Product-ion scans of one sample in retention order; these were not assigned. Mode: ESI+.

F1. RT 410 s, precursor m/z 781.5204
#1 779.514:100
#2 781.520:11

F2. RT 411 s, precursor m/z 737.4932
#1 735.487:100
#2 737.494:10

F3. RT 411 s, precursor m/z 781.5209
#1 779.513:100
#2 781.519:11

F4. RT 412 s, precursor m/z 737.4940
#1 735.487:100
#2 737.494:11

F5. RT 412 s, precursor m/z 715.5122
#1 255.232:100
#2 256.236:17
#3 713.506:11
#4 133.086:7
#5 89.060:6

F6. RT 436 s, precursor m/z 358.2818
#1 95.088:100
#2 161.133:98
#3 235.171:66
#4 85.104:63
#5 163.147:59
#6 81.066:58
#7 133.091:56
#8 187.144:54
#9 338.324:54
#10 113.129:49
#11 339.349:47
#12 124.084:46
#13 150.137:46
#14 201.162:44
#15 248.167:44
#16 184.889:41
#17 224.176:39
#18 275.207:39
#19 97.064:36
#20 135.110:36
#21 356.354:34
#22 339.267:31
#23 196.123:29
#24 267.844:29
#25 261.193:27

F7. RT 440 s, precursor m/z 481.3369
#1 283.263:100
#2 284.265:21
#3 89.060:17
#4 133.086:12
#5 177.112:9
#6 221.138:6

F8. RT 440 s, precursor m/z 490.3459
#1 283.263:100
#2 284.268:15
#3 133.085:12
#4 89.059:9
#5 188.102:6

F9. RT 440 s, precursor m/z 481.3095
#1 481.308:100
#2 283.263:82
#3 133.086:18
#4 284.266:16
#5 89.061:15
#6 177.113:10
#7 285.271:3

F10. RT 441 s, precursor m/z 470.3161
#1 283.264:100
#2 284.267:21
#3 89.059:11
#4 470.317:7
#5 133.084:5

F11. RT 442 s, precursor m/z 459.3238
#1 283.264:100
#2 133.085:34
#3 89.059:18
#4 284.268:17
#5 177.112:8

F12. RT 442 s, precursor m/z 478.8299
#1 283.263:100
#2 133.087:14
#3 89.058:10
#4 177.112:7
#5 284.268:6
#6 470.322:6
#7 239.235:6
#8 146.095:4

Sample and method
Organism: Homo sapiens
Instrument: maXis impact HD
Sample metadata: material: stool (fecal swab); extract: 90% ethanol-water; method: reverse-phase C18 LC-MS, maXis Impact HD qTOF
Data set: American Gut Phase 1 - Metabolomics
